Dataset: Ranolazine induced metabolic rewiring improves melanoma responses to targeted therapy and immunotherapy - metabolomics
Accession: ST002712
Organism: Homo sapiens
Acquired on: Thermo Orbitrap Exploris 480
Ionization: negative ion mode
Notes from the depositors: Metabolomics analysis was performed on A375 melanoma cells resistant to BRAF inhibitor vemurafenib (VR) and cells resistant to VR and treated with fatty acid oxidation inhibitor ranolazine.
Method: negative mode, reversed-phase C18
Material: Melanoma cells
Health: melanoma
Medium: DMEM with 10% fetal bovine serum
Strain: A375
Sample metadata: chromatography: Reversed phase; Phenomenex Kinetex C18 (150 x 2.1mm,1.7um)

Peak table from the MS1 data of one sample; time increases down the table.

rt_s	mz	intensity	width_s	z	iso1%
1	141.017	4.7e5	1	-	-
1	68.014	2.7e5	1	-	-
2	171.103	1.6e5	2	-	-
3	112.986	1.2e5	2	-	-
3	127.040	7.9e4	8	-	-
3	121.030	2.4e5	3	-	-
3	145.963	1.5e5	6	-	-
4	68.014	2.8e5	2	-	-
4	94.981	1.2e5	5	-	-
5	194.906	1.9e5	1	-	-
6	127.001	2.5e5	10	-	-
6	121.030	2.2e5	3	-	-
7	194.906	1.8e5	4	-	-
7	89.024	4.6e5	7	-	-
7	141.017	4.4e5	1	-	-
7	112.986	1.2e5	5	-	-
7	121.030	2.1e5	1	-	-
8	117.019	1.0e5	1	-	-
9	121.029	2.1e5	1	-	-
10	171.103	1.6e5	8	-	-
10	129.092	1.2e5	5	-	-
10	117.019	1.1e5	5	-	-
10	145.963	1.5e5	3	-	-
10	157.087	1.5e5	5	-	-
12	112.986	1.2e5	5	-	-
12	92.025	9.0e4	2	-	-
13	202.987	4.2e5	21	-	-
13	68.014	2.8e5	4	-	-
13	121.030	2.3e5	5	-	-
13	89.024	4.7e5	3	-	-
13	127.001	2.4e5	4	-	-
15	115.051	3.1e5	6	-	-
15	127.001	2.5e5	2	-	-
16	116.035	1.0e5	5	-	-
16	145.963	1.5e5	4	-	-
16	141.017	5.2e5	2	-	-
16	194.906	1.8e5	5	-	-
16	127.040	7.6e4	9	-	-
17	89.024	4.9e5	4	-	-
17	115.051	3.3e5	2	-	-
17	68.014	2.7e5	2	-	-
17	127.001	2.7e5	2	-	-
17	109.041	1.2e5	9	-	-
17	94.981	1.2e5	15	-	-
17	121.030	2.4e5	7	-	-
17	85.004	1.4e5	1	-	-
17	112.986	1.3e5	5	-	-
18	73.030	1.2e5	13	-	-
18	145.963	1.4e5	2	-	-
19	112.986	1.3e5	3	-	-
19	115.051	3.0e5	3	-	-
19	127.001	2.6e5	3	-	-
19	171.103	1.5e5	3	-	-
19	68.014	2.7e5	2	-	-
21	117.929	1.1e5	15	-	-
21	89.024	4.6e5	3	-	-
21	85.004	1.6e5	4	-	-
21	171.103	1.6e5	3	-	-
21	194.906	1.5e5	2	-	-
22	68.014	2.6e5	3	-	-
22	222.956	6.1e4	24	-	-
23	89.024	4.8e5	3	-	-
23	115.051	3.3e5	6	-	-
23	194.906	1.6e5	2	-	-
23	141.017	4.7e5	2	-	-
23	176.970	6.6e4	25	-	-
23	121.030	2.3e5	3	-	-
23	194.906	1.8e5	2	-	-
24	85.004	1.5e5	3	-	-
25	141.017	4.5e5	1	-	-
25	87.045	1.2e5	14	-	-
26	89.024	4.8e5	6	-	-
26	115.040	2.4e5	9	-	-
26	145.963	1.6e5	6	-	-
26	94.981	1.2e5	11	-	-
26	747.518	8.2e4	1	1	64
26	885.550	6.9e4	1	1	47
26	271.940	4.9e4	26	-	-
26	157.087	1.5e5	16	-	-
26	201.026	1.5e5	11	-	-
27	141.017	5.1e5	2	-	-
27	220.960	1.5e5	26	-	-
28	141.017	5.5e5	4	-	-
28	112.986	1.3e5	14	-	-
28	174.955	1.1e5	26	-	-
28	101.024	3.1e5	4	-	-
28	121.030	2.4e5	7	-	-
28	115.040	2.1e5	3	-	-
28	176.950	5.4e4	23	-	-
29	127.001	2.6e5	5	-	-
31	89.024	4.5e5	2	-	-
31	141.017	4.8e5	4	-	-
31	96.970	1.4e5	24	-	-
32	194.906	2.4e5	7	-	-
32	85.004	2.0e5	13	-	-
32	216.854	1.1e5	2	-	-
32	168.991	3.3e5	1	-	-
32	527.971	2.4e5	2	1	11
32	562.906	1.1e5	2	-	-
32	561.908	9.7e4	3	-	-
